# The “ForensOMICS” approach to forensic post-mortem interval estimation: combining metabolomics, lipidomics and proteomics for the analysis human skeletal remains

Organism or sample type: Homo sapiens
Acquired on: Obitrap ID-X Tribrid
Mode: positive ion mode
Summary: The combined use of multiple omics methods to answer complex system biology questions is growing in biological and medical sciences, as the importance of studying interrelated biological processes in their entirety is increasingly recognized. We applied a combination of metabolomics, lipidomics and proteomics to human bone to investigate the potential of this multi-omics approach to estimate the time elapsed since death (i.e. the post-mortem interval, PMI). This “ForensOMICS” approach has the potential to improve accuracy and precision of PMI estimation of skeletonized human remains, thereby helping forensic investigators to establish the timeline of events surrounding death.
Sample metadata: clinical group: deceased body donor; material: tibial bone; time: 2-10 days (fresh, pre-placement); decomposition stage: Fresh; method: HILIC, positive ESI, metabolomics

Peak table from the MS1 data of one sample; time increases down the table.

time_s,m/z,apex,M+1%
848,124.0866,2.6e5,6
848,328.2320,7.2e4,-
849,372.2588,5.3e4,-
855,124.0865,2.6e5,-
858,118.0858,1.7e5,-
858,114.0658,6.5e4,-
859,284.2058,5.6e4,-
859,652.4092,4.7e4,-
862,141.9581,2.6e5,-
862,124.0866,2.2e5,-
862,182.9845,1.1e5,-
862,159.9687,7.3e4,-
862,113.9633,5.3e4,-
870,118.0858,2.1e5,-
875,494.8105,5.3e4,-
876,118.0859,1.8e5,-
880,118.0859,2.3e5,-
880,126.0584,5.0e4,-
880,356.8480,4.8e4,-
881,139.9875,6.9e4,-
891,124.0865,3.0e5,-
